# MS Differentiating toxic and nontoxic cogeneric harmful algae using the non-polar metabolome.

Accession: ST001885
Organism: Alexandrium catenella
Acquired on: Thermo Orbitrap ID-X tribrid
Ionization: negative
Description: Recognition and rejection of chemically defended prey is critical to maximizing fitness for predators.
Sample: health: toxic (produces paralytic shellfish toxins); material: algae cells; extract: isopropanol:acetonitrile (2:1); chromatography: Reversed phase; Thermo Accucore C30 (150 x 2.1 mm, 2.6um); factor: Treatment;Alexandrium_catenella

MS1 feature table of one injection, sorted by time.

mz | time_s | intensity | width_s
230.986 | 241 | 9.6e4 | 6
581.420 | 241 | 9.0e4 | 4
711.517 | 241 | 8.8e4 | 4
966.668 | 241 | 8.5e4 | 9
914.598 | 242 | 1.1e5 | 3
433.012 | 242 | 1.0e5 | 14
866.513 | 242 | 9.0e4 | 5
648.452 | 242 | 8.6e4 | 4
970.527 | 242 | 8.6e4 | 11
889.577 | 242 | 2.5e5 | 4
850.569 | 242 | 1.2e5 | 3
792.286 | 242 | 8.3e4 | 3
1025.254 | 243 | 5.0e5 | 4
875.562 | 243 | 2.0e5 | 4
809.503 | 243 | 8.8e4 | 4
561.419 | 244 | 9.9e4 | 4
1173.762 | 244 | 9.1e4 | 3
602.479 | 244 | 8.5e4 | 6
892.529 | 244 | 1.4e5 | 3
1221.783 | 245 | 2.3e5 | 4
549.527 | 245 | 2.2e5 | 5
747.470 | 245 | 1.4e5 | 7
1175.777 | 245 | 1.0e5 | 3
989.713 | 245 | 9.1e4 | 2
586.483 | 245 | 4.5e5 | 2
796.595 | 245 | 2.7e5 | 3
700.477 | 245 | 2.6e5 | 8
1610.018 | 245 | 1.4e5 | 5
515.016 | 245 | 9.3e4 | 28
417.000 | 245 | 9.2e4 | 3
449.007 | 245 | 8.4e4 | 16
674.476 | 246 | 4.9e5 | 6
689.488 | 246 | 4.3e5 | 4
1588.037 | 246 | 4.0e5 | 3
882.559 | 246 | 3.5e5 | 5
985.519 | 246 | 2.3e5 | 9
797.516 | 246 | 2.2e5 | 5
918.545 | 246 | 1.7e5 | 7
760.520 | 246 | 1.6e5 | 3
162.839 | 246 | 1.2e5 | 3
1593.111 | 246 | 1.0e5 | 4
565.047 | 246 | 1.0e5 | 13
587.487 | 246 | 4.1e5 | 4
731.489 | 246 | 4.0e5 | 3
1015.529 | 246 | 3.4e5 | 4
1381.006 | 246 | 2.9e5 | 3
929.489 | 246 | 2.0e5 | 6
201.802 | 246 | 1.9e5 | 3
1013.514 | 246 | 1.9e5 | 4
969.524 | 246 | 1.8e5 | 7
173.435 | 246 | 1.3e5 | 8
667.526 | 246 | 1.3e5 | 3
1448.034 | 246 | 1.1e5 | 3
153.868 | 246 | 1.1e5 | 4
851.473 | 246 | 9.1e4 | 4
248.996 | 246 | 8.9e4 | 32
418.996 | 246 | 8.8e4 | 38
963.603 | 247 | 3.2e5 | 6
170.833 | 247 | 3.0e5 | 4
231.932 | 247 | 2.2e5 | 5
172.830 | 247 | 2.0e5 | 3
935.555 | 247 | 1.9e5 | 5
495.454 | 247 | 1.8e5 | 4
995.632 | 247 | 1.7e5 | 4
160.842 | 247 | 1.6e5 | 3
721.460 | 247 | 1.6e5 | 4
873.537 | 247 | 1.6e5 | 4
174.829 | 247 | 1.1e5 | 3
463.022 | 247 | 1.1e5 | 5
172.832 | 247 | 1.1e5 | 3
495.029 | 247 | 9.4e4 | 6
933.575 | 247 | 8.5e4 | 3
759.518 | 247 | 4.1e5 | 4
971.503 | 247 | 3.9e5 | 4
168.836 | 247 | 2.6e5 | 3
649.480 | 247 | 1.7e5 | 6
774.500 | 247 | 1.5e5 | 4
651.531 | 247 | 1.3e5 | 6
863.508 | 247 | 1.2e5 | 5
200.859 | 247 | 1.1e5 | 7
1151.956 | 248 | 1.9e5 | 3
600.440 | 248 | 1.5e5 | 3
937.587 | 248 | 1.4e5 | 11
697.048 | 248 | 9.2e4 | 17
597.017 | 248 | 8.9e4 | 30
1250.956 | 248 | 8.7e4 | 2
746.467 | 248 | 3.5e5 | 8
1571.054 | 248 | 3.5e5 | 3
1342.003 | 248 | 1.6e5 | 3
777.536 | 248 | 1.3e5 | 4
889.529 | 248 | 1.2e5 | 3
936.558 | 248 | 1.2e5 | 5
887.518 | 248 | 1.0e5 | 5
880.550 | 248 | 9.2e4 | 4
665.511 | 248 | 9.2e4 | 11
581.022 | 248 | 9.0e4 | 23
533.006 | 248 | 8.5e4 | 5
999.534 | 249 | 2.7e5 | 7
814.525 | 249 | 1.9e5 | 2
893.545 | 249 | 1.6e5 | 4
